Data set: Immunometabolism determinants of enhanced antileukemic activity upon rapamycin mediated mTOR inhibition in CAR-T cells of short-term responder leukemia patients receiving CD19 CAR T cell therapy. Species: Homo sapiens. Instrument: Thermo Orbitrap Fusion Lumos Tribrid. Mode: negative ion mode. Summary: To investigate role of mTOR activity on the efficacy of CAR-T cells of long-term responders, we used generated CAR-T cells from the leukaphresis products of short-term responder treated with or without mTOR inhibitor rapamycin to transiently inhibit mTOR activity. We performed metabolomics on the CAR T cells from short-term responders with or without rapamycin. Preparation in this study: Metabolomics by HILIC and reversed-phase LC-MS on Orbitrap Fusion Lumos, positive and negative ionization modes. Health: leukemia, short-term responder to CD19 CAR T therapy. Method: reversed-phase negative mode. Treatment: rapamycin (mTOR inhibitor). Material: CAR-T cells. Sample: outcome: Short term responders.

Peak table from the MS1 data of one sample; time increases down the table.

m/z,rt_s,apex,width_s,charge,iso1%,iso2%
692.9730,107,1.5e5,4,1,40,-
159.9768,107,1.3e5,7,-,-,-
151.9636,107,1.1e5,7,-,-,-
463.9957,107,9.8e4,7,-,-,-
186.9857,107,9.4e4,4,-,-,-
350.9047,107,9.1e4,10,-,-,-
161.9924,107,8.8e4,8,-,-,-
706.0067,107,8.3e4,5,-,-,-
239.0093,107,6.9e4,7,-,-,-
253.0036,107,6.2e5,7,1,8,34
435.0143,107,4.2e5,5,1,16,-
487.9728,107,3.9e5,7,1,20,-
496.9204,107,3.9e5,6,1,29,-
456.0095,107,3.4e5,4,1,18,-
662.0434,107,3.4e5,5,1,26,13
321.9071,107,3.1e5,6,-,-,-
165.9873,107,2.9e5,7,-,-,-
442.0138,107,2.7e5,5,1,12,-
176.0282,107,2.6e5,5,-,-,-
256.9722,107,2.5e5,7,-,-,-
393.8873,107,2.5e5,8,-,-,-
247.9565,107,2.5e5,6,2,25,-
443.0027,107,2.5e5,5,-,-,-
684.0251,107,2.5e5,5,1,31,-
412.0732,107,2.4e5,5,-,-,-
447.0172,107,2.3e5,5,-,-,-
631.1137,107,2.2e5,5,1,26,-
409.0544,107,2.1e5,5,-,-,-
513.0045,107,2.0e5,5,1,24,-
543.9343,107,2.0e5,5,1,31,-
456.9961,107,1.6e5,5,-,-,-
196.0434,107,1.6e5,6,-,-,-
468.9990,107,1.6e5,6,-,-,-
594.8979,107,1.5e5,5,-,-,-
532.8973,107,1.5e5,5,1,34,-
265.9670,107,1.3e5,7,-,-,-
585.9498,107,1.3e5,6,-,-,-
565.9160,107,1.3e5,5,1,28,-
281.9378,107,1.2e5,7,-,-,-
414.9296,107,1.2e5,7,-,-,-
640.0615,107,1.2e5,4,1,39,-
133.0446,107,1.2e5,5,-,-,-
383.8585,107,1.1e5,8,-,-,-
400.0189,107,1.1e5,5,-,-,-
187.9729,107,9.8e4,5,-,-,-
292.0131,107,9.7e4,5,-,-,-
714.9548,107,9.6e4,4,1,47,-
204.9745,107,8.7e4,7,-,-,-
481.9637,107,8.5e4,5,-,-,-
440.0147,107,8.1e4,4,-,-,-
554.8788,107,8.0e4,7,-,-,-
288.9378,107,7.5e4,6,-,-,-
653.0957,107,7.3e4,4,-,-,-
131.0320,107,7.1e4,5,-,-,-
511.0560,107,6.9e4,4,-,-,-
307.0225,107,6.8e4,7,-,-,-
241.9405,107,6.8e4,7,-,-,-
337.9520,107,6.6e4,7,-,-,-
316.9522,108,6.1e5,8,1,13,14
217.0268,108,6.0e5,7,1,8,-
263.0324,108,4.4e5,7,1,8,-
249.9721,108,4.0e5,8,-,-,-
285.0144,108,3.9e5,7,-,-,-
439.9840,108,2.4e5,5,1,21,-
289.9677,108,1.9e5,7,-,-,-
111.0089,108,1.5e5,6,-,-,-
277.9674,108,1.4e5,6,-,-,-
534.9865,108,1.0e5,7,-,-,-
499.9285,108,8.7e4,5,-,-,-
464.9844,108,8.7e4,5,-,-,-
207.9537,108,8.2e4,4,-,-,-
461.9660,108,7.8e4,4,-,-,-
487.9257,108,7.5e4,5,-,-,-
587.8979,108,7.5e4,6,-,-,-
106.9438,108,6.8e4,11,-,-,-
616.8798,108,6.7e4,6,-,-,-
291.9668,108,3.4e5,7,-,-,-
438.8848,108,2.0e5,10,-,-,-
330.9726,108,1.8e5,7,-,-,-
286.9408,108,9.7e4,7,-,-,-
195.0251,108,8.5e4,6,-,-,-
429.0437,108,7.7e4,5,-,-,-
271.9541,109,1.2e5,8,-,-,-
444.8508,109,7.4e4,8,-,-,-
545.9323,109,7.2e4,6,-,-,-
336.9386,109,7.1e4,7,-,-,-
289.9370,110,1.5e5,7,-,-,-
387.8743,110,6.7e4,10,-,-,-
506.8718,110,1.0e5,12,-,-,-
151.0262,111,1.5e5,4,-,-,-
429.9369,111,7.0e4,9,-,-,-
361.9495,111,5.9e5,11,1,9,-
353.0019,111,1.2e5,8,-,-,-
331.0198,112,3.2e5,6,-,-,-
170.9444,112,7.7e4,8,-,-,-
478.9224,113,4.5e5,7,-,-,-
152.9781,113,2.5e5,9,-,-,-
154.9738,113,2.2e5,9,-,-,-
210.9625,113,1.8e5,8,-,-,-
335.8356,113,8.7e4,10,-,-,-
